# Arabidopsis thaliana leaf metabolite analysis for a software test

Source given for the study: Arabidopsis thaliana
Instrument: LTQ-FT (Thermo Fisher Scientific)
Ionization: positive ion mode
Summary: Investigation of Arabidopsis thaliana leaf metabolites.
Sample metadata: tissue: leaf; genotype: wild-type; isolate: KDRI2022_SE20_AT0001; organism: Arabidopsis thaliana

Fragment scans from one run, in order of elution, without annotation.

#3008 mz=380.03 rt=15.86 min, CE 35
Large (> 33 %): [311.89]

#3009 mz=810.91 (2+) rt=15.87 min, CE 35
Large (> 33 %): [736.55]
Medium (8–33 %): [665.99 679.80 680.43 722.55 737.53 788.02 1164.52 1165.59]
Small (≤ 8 %): [308.20 456.19 666.83 681.40 723.43 727.75 779.64 780.50 789.02 792.82 793.51 801.74 994.42 995.41 1065.48 1066.44 1166.68 1221.49 1222.49]

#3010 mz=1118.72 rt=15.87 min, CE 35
Large (> 33 %): [517.07 570.93 837.45 886.03 1011.68 1081.67 1087.39]
Medium (8–33 %): [408.33 606.33 609.35 736.91 746.20 765.67 797.69 842.49 893.95 931.40 932.69 945.93 982.00 1002.39 1016.92 1052.43 1067.19 1076.12 1105.73]
Small (≤ 8 %): [545.22 1021.75]

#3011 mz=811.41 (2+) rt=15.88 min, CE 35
Large (> 33 %): [680.04 736.60]
Medium (8–33 %): [666.12 680.93 722.65 737.52 788.48 793.62 1164.52 1165.51]
Small (≤ 8 %): [308.27 421.27 439.09 666.94 723.47 727.79 728.54 787.74 792.69 801.65 994.35 995.29 1065.41 1066.43 1166.56 1221.51 1222.57 1223.63]

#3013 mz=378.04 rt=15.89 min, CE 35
Large (> 33 %): [309.93]

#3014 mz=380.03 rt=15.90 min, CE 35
Large (> 33 %): [311.90]
Small (≤ 8 %): [310.14]

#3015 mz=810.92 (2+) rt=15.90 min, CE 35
Large (> 33 %): [680.00 736.53]
Medium (8–33 %): [666.01 722.48 737.40 788.00 793.14 1065.47 1164.53 1165.57 1221.47]
Small (≤ 8 %): [290.12 308.18 456.16 538.32 609.43 680.87 723.36 727.41 728.17 788.73 794.09 802.12 994.45 1066.55 1166.52 1222.58 1358.62]

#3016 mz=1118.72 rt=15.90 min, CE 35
Large (> 33 %): [771.38 854.59 873.76 940.97 1037.94 1041.03 1074.43 1091.61 1094.21 1097.84]
Medium (8–33 %): [350.31 579.19 606.21 607.15 682.25 734.83 788.87 938.36 983.37 1000.96 1016.72 1063.87 1083.06 1096.13 1101.02 1102.29 1104.72 1105.43]

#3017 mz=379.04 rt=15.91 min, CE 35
Large (> 33 %): [309.93 310.99]

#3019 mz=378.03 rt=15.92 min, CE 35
Large (> 33 %): [309.92]

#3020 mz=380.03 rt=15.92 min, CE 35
Large (> 33 %): [311.90]
Small (≤ 8 %): [310.04]

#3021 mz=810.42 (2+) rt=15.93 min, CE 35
Large (> 33 %): [679.85 736.57]
Medium (8–33 %): [666.00 680.50 722.49 787.77 788.53 1164.48 1165.53]
Small (≤ 8 %): [308.28 439.16 456.26 538.23 555.20 670.98 723.17 727.93 792.68 793.50 801.63 994.54 995.53 1065.48 1066.43 1166.52 1221.46 1222.46 1358.58]

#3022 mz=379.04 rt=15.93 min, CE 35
Large (> 33 %): [310.06 310.97]
Small (≤ 8 %): [361.14]

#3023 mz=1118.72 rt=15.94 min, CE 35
Large (> 33 %): [945.52 989.36 1064.72 1101.19 1104.92]
Medium (8–33 %): [737.48 771.61 899.07 905.37 910.99 912.60 915.40 921.36 929.26 936.51 939.76 947.35 995.27 998.27 999.44 1016.61 1032.04 1040.39 1056.45 1075.50 1087.38 1092.71 1104.30]

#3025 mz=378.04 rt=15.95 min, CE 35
Large (> 33 %): [309.97]
Medium (8–33 %): [309.31]
Small (≤ 8 %): [307.97]

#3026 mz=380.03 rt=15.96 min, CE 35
Large (> 33 %): [311.89]
Small (≤ 8 %): [310.01]

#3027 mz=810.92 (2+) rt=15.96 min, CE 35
Large (> 33 %): [680.00 736.51]
Medium (8–33 %): [665.99 722.61 788.01 1164.50 1165.52]
Small (≤ 8 %): [308.18 439.15 456.12 538.21 626.27 671.33 680.89 727.72 728.52 737.35 792.80 793.55 801.55 994.39 995.44 1065.44 1066.36 1166.59 1221.47 1222.57 1358.71]

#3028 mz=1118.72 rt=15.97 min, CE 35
Large (> 33 %): [842.40 905.34 995.02 1016.56 1023.24 1101.00 1104.23 1104.84]
Medium (8–33 %): [685.47 732.12 759.32 772.50 833.31 843.55 847.52 858.84 885.84 936.40 940.44 945.28 980.29 989.42 998.52 1019.50 1031.86 1064.72 1098.27 1107.14]

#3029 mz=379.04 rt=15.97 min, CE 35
Large (> 33 %): [309.99 310.94]
Small (≤ 8 %): [335.17]

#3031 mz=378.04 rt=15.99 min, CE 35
Large (> 33 %): [309.93]
Small (≤ 8 %): [308.11]

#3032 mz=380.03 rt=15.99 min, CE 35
Large (> 33 %): [311.88]
Small (≤ 8 %): [309.98]

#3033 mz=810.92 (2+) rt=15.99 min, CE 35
Large (> 33 %): [680.03 736.51]
Medium (8–33 %): [666.00 722.58 737.37 787.99 793.62 1164.44 1165.54]
Small (≤ 8 %): [308.23 538.32 609.34 671.68 727.65 728.54 788.75 792.68 801.40 802.01 994.41 995.53 1065.41 1066.57 1166.56 1221.46 1222.52 1358.61 1359.74]

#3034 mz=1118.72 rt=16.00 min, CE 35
Large (> 33 %): [771.37 886.62 908.28 940.41 945.90 954.70 990.52 995.03 1016.50 1056.85 1104.37]
Medium (8–33 %): [497.47 503.18 545.44 551.93 576.43 725.54 832.41 842.38 929.68 936.86 946.75 948.54 980.89 984.37 1000.20 1048.52 1068.09]

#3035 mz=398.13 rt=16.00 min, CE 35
Large (> 33 %): [334.90]
Medium (8–33 %): [231.05 316.81 362.99]
Small (≤ 8 %): [212.98 315.42 316.11 379.80 380.63]

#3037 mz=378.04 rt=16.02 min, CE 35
Large (> 33 %): [309.88]

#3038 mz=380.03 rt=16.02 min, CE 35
Large (> 33 %): [311.88]
Small (≤ 8 %): [310.08]

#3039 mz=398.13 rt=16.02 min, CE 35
Large (> 33 %): [335.09]
Medium (8–33 %): [316.59 334.46 362.96]
Small (≤ 8 %): [127.11 213.11 230.43 231.06 315.67 379.21 380.16 380.85]

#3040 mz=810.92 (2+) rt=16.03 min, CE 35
Large (> 33 %): [679.77 736.51]
Medium (8–33 %): [666.00 680.42 787.98 1065.47 1164.46 1165.50]
Small (≤ 8 %): [308.22 364.22 456.15 538.20 666.98 671.46 722.32 723.10 727.62 728.46 737.40 788.90 793.08 794.03 801.43 994.40 995.40 1066.48 1221.57 1222.51]

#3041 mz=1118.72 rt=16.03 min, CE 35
Large (> 33 %): [471.81 601.34 794.75 830.37 905.12 945.62 951.32 981.17 1038.01 1074.04 1088.04 1089.51 1098.22 1101.23 1103.67 1105.34]
Medium (8–33 %): [400.08 648.34 667.42 714.89 802.37 832.46 848.48]
Small (≤ 8 %): [842.30]

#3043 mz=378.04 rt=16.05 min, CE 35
Large (> 33 %): [309.92]

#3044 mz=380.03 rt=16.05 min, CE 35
Large (> 33 %): [311.96]
Medium (8–33 %): [311.19]
Small (≤ 8 %): [309.99]

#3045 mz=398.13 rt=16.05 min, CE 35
Large (> 33 %): [334.89]
Medium (8–33 %): [316.88 362.99]
Small (≤ 8 %): [127.27 212.93 230.99 316.10 379.71 380.68]

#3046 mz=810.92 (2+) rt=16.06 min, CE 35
Large (> 33 %): [679.80 736.52]
Medium (8–33 %): [665.75 666.57 680.52 722.54 737.35 787.83 788.56 793.14 1164.47 1165.57]
Small (≤ 8 %): [308.33 439.21 456.17 538.13 671.08 672.10 727.51 793.97 801.34 802.10 994.46 995.57 1065.44 1066.51 1221.51 1222.58]

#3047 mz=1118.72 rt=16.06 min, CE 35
Large (> 33 %): [545.41 628.05 645.31 804.46 811.44 943.41 981.18 1062.77 1097.78]
Medium (8–33 %): [531.24 531.89 624.83 789.26 817.49 842.72 927.24 950.32 1054.57 1090.30]
Small (≤ 8 %): [1101.45]

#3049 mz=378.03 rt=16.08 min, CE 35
Large (> 33 %): [309.90]
Small (≤ 8 %): [308.02]

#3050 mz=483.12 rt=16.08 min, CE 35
Large (> 33 %): [283.24 320.13 321.18 436.99 439.14 442.04 464.07 465.20]
Medium (8–33 %): [205.10 228.11 302.38 322.43 336.22 343.38 350.20 378.06 393.04 395.07 412.24 421.06 422.35 424.94 427.73 447.56 451.01 452.65 466.25 474.32]

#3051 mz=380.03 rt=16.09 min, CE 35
Large (> 33 %): [311.96]
Medium (8–33 %): [311.15]
Small (≤ 8 %): [309.94]

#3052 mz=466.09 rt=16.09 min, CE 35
Large (> 33 %): [304.10 448.21]
Medium (8–33 %): [195.17 331.08 335.04 338.14 346.13 368.79 376.03 379.89 419.91 421.31 430.31 435.87 443.12 447.32 449.19 453.59 456.98 457.78 460.32]
Small (≤ 8 %): [236.42 276.02 318.31 371.82 413.87 414.84 434.17]

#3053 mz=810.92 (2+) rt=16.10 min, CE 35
Large (> 33 %): [680.01 736.53]
Medium (8–33 %): [666.01 722.33 737.47 787.84 788.58 1164.46 1165.47]
Small (≤ 8 %): [308.20 538.23 555.20 680.86 681.77 722.97 727.66 728.40 780.31 793.14 794.15 801.48 994.39 1065.46 1066.41 1136.71 1166.52 1221.51 1222.54]

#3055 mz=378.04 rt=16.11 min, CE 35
Large (> 33 %): [309.88]

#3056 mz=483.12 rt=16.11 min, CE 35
Large (> 33 %): [464.82 465.48]
Medium (8–33 %): [277.20 282.28 283.34 287.20 299.06 318.35 321.17 334.97 343.02 352.00 354.15 360.05 369.08 375.36 402.51 422.14 433.35 437.15 441.93 446.91 448.05 453.12 459.05 463.19 467.63]
Small (≤ 8 %): [392.13]

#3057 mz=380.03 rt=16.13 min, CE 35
Large (> 33 %): [311.96]
Medium (8–33 %): [311.33]
Small (≤ 8 %): [309.94]

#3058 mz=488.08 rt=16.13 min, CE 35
Large (> 33 %): [470.49]
Medium (8–33 %): [298.94 326.01 391.03]
Small (≤ 8 %): [267.14 280.89 282.09 299.93 314.99 316.10 317.17 325.00 331.17 333.02 341.23 343.86 347.02 359.10 407.37 408.02 428.23 442.07 444.05 444.91 456.03 459.88 469.59 479.17]

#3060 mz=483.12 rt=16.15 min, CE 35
Large (> 33 %): [439.20 465.27]
Medium (8–33 %): [241.48 259.22 283.18 284.22 307.05 320.43 323.36 369.06 370.18 395.36 413.76 417.48 425.20 437.17 466.18 470.49 473.32 474.21]
Small (≤ 8 %): [219.06 285.18 301.99 397.12 405.44 433.36 435.04 463.23]

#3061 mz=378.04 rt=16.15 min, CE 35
Large (> 33 %): [309.98]
Medium (8–33 %): [309.33]
Small (≤ 8 %): [307.99]

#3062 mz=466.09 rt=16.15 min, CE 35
Large (> 33 %): [368.98]
Medium (8–33 %): [207.07 235.12 248.21 304.30 331.08 332.06 368.34 421.23 447.46 448.19 448.98]
Small (≤ 8 %): [195.22 300.38 303.44 319.17 335.20 344.27 345.24 363.42 371.29 385.27 390.48 392.30 404.23 420.04 422.41 428.60]

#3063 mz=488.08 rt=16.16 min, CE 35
Large (> 33 %): [470.47]
Medium (8–33 %): [298.93 325.89 391.17]
Small (≤ 8 %): [201.04 233.09 267.07 281.15 287.10 299.96 314.90 315.96 324.93 330.95 333.90 343.21 347.98 358.11 363.15 406.97 407.99 413.45 441.22 442.28 443.83 444.90 468.79 478.55]

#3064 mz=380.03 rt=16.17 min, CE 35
Large (> 33 %): [311.95]
Medium (8–33 %): [311.21]
Small (≤ 8 %): [309.95]

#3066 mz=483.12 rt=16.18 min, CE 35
Large (> 33 %): [462.83 465.06 465.73 473.99]
Medium (8–33 %): [178.21 253.09 262.19 283.35 293.76 302.47 303.16 320.24 321.12 334.12 341.07 349.18 361.17 368.91 383.19 397.22 424.97 427.87 434.23 439.08 441.95 449.27 461.51 464.39]

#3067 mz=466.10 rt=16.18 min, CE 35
Large (> 33 %): [368.89 448.25]
Medium (8–33 %): [234.06 268.06 304.22 331.25 404.29 421.27 443.25 447.09 449.10 453.46]
Small (≤ 8 %): [168.85 236.32 237.41 260.10 261.21 282.90 351.09 359.92 361.15 371.24 380.16 394.25 401.39 402.76 416.81 429.12]

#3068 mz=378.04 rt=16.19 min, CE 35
Large (> 33 %): [309.89]
Small (≤ 8 %): [308.13]
